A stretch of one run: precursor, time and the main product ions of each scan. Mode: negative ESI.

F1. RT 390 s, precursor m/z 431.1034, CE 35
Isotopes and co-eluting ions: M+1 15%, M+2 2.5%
over 50% | 341.141
4 to 15% | 191.219 412.957
up to 4% | 161.165 173.176 209.255 220.878 237.207 267.943 342.034

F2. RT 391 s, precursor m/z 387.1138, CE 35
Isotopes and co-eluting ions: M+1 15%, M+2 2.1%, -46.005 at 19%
over 50% | 341.075

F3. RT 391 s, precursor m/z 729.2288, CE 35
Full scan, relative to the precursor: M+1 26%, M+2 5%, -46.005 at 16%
over 50% | 387.039 683.019
15 to 50% | 347.849 386.028 505.964 545.020 593.423 638.662

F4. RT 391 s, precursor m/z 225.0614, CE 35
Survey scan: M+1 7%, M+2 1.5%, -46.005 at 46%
over 50% | 178.955

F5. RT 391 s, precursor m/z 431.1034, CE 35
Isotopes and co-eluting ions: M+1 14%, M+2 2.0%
over 50% | 191.062 341.067
4 to 15% | 209.074 343.253 385.231 387.385
up to 4% | 179.138 220.874 395.073 413.383

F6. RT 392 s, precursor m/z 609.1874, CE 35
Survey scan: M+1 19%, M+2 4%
over 50% | 267.069

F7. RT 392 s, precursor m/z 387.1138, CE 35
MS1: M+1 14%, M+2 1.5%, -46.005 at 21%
over 50% | 341.052

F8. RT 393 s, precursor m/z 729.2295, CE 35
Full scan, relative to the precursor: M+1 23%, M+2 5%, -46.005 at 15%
over 50% | 386.184 592.123
15 to 50% | 520.293 552.833 599.875 648.835 665.443 682.713
4 to 15% | 557.835

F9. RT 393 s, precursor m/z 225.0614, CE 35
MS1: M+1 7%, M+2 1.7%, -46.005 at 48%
over 50% | 179.014

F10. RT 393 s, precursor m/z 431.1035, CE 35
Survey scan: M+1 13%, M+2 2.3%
over 50% | 191.076 341.030
15 to 50% | 413.008
4 to 15% | 221.130
up to 4% | 316.211 330.182 412.006 414.135

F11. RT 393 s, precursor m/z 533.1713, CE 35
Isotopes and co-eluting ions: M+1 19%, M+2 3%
over 50% | 191.061

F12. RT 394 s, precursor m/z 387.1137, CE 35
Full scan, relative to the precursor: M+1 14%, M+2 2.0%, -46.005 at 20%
over 50% | 341.102

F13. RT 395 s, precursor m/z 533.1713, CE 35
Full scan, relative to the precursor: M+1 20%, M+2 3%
over 50% | 191.066

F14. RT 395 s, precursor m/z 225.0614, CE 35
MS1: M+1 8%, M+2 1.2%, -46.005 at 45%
over 50% | 179.002

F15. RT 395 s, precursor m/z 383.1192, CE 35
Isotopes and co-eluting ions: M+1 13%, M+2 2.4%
over 50% | 191.049

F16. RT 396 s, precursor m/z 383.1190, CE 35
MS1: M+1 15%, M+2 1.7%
over 50% | 191.090

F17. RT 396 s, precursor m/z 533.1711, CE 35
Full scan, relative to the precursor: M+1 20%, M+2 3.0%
over 50% | 191.050

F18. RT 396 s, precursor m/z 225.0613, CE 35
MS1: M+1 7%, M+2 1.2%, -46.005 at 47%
over 50% | 179.020

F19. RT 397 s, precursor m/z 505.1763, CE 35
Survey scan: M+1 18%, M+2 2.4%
over 50% | 191.054

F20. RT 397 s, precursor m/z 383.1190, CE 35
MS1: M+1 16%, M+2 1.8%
over 50% | 191.088

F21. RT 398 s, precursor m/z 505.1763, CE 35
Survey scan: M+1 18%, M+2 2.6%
over 50% | 191.059

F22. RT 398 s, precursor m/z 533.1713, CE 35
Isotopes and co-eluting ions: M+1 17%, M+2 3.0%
over 50% | 191.037

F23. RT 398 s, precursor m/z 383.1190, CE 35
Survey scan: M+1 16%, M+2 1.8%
over 50% | 191.039
4 to 15% | 192.047

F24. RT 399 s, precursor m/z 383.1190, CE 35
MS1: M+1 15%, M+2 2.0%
over 50% | 191.055

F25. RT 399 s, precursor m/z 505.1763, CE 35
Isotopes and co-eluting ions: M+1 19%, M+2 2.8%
over 50% | 191.069

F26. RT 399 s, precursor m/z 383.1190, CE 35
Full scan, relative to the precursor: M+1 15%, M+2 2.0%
over 50% | 191.076
4 to 15% | 192.080

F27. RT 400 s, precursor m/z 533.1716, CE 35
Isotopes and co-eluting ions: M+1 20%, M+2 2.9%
over 50% | 191.073

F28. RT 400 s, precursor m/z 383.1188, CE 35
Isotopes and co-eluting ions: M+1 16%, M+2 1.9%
over 50% | 191.045

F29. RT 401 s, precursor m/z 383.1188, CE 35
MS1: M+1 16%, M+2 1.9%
over 50% | 191.043
4 to 15% | 192.137

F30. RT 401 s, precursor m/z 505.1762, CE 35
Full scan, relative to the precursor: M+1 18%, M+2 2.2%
over 50% | 191.055

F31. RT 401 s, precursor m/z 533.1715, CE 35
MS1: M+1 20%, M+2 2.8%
over 50% | 191.072

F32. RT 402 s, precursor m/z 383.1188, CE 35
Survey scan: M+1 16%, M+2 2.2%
over 50% | 191.064

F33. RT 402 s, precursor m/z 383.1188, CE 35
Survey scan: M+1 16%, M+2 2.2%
over 50% | 191.024
4 to 15% | 192.187

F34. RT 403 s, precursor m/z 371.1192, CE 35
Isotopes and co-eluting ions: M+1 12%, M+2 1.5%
over 50% | 179.082
15 to 50% | 191.011

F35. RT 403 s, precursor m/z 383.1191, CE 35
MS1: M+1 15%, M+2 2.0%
over 50% | 191.062

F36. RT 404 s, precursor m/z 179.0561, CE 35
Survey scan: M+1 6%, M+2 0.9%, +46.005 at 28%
over 50% | 161.039
15 to 50% | 75.003 98.996 143.064
4 to 15% | 125.076
up to 4% | 71.097

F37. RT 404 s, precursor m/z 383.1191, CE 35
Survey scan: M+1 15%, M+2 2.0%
over 50% | 191.051
15 to 50% | 192.166

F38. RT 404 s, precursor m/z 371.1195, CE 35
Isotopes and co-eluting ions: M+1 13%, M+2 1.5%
over 50% | 179.080
15 to 50% | 191.035

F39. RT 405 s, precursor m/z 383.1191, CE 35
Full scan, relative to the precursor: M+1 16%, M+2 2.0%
over 50% | 191.023

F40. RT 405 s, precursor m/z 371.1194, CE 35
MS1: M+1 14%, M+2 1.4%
over 50% | 179.066
15 to 50% | 191.063

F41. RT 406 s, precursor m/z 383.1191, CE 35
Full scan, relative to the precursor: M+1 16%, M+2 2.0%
over 50% | 191.049 192.142

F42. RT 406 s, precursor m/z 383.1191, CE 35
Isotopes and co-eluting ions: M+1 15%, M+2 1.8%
over 50% | 191.042

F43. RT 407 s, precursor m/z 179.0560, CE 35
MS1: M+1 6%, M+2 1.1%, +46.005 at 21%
over 50% | 161.018
15 to 50% | 75.017 99.116 143.068
4 to 15% | 81.085 87.070 125.025

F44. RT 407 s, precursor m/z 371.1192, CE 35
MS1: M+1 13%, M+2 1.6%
over 50% | 179.076
15 to 50% | 191.041

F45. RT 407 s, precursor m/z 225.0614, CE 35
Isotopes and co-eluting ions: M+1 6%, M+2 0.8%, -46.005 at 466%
over 50% | 179.018

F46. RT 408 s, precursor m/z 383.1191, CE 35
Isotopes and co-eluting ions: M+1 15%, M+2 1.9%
over 50% | 191.052

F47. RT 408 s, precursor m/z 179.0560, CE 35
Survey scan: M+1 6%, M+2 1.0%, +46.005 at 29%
over 50% | 160.989
15 to 50% | 75.038 99.085 143.052
4 to 15% | 81.078 87.032 125.120

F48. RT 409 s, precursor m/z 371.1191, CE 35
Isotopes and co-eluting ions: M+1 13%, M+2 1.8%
over 50% | 179.027
15 to 50% | 191.143

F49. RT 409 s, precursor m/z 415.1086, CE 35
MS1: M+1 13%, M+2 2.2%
over 50% | 191.024
4 to 15% | 396.592

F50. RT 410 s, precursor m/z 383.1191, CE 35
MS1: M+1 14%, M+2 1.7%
over 50% | 191.026

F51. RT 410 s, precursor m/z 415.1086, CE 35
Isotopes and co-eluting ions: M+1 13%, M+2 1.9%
over 50% | 191.051
4 to 15% | 396.415

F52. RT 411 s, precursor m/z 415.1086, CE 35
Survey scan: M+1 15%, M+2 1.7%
over 50% | 191.056

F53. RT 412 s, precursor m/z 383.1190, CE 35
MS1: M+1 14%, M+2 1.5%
over 50% | 191.031

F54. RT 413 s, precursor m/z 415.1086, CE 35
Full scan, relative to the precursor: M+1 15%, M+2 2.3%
over 50% | 191.043
4 to 15% | 396.461
up to 4% | 253.083

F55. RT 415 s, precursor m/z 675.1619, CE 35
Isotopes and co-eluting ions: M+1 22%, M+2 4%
over 50% | 657.011
15 to 50% | 495.125 513.020
4 to 15% | 555.053
up to 4% | 337.035

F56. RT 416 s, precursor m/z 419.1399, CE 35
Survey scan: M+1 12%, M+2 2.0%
over 50% | 209.052
up to 4% | 400.911

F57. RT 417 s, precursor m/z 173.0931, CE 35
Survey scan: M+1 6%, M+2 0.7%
over 50% | 131.092
4 to 15% | 155.071
up to 4% | 143.074

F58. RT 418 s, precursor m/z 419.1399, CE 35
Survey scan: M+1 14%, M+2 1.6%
over 50% | 209.090
up to 4% | 400.882

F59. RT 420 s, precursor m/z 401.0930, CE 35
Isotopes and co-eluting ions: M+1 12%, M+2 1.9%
over 50% | 209.058
up to 4% | 191.115 383.005

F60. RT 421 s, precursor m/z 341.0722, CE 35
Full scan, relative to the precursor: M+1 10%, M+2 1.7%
over 50% | 149.062
up to 4% | 191.122 322.968

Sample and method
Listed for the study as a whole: Jatropha curcas, blank sample
Mass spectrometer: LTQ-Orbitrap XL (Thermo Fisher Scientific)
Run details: organism: Jatropha curcas; isolate: KDRI2022_SE15_JC0001; dev stage: stage 1 (female flower-buds)
Title: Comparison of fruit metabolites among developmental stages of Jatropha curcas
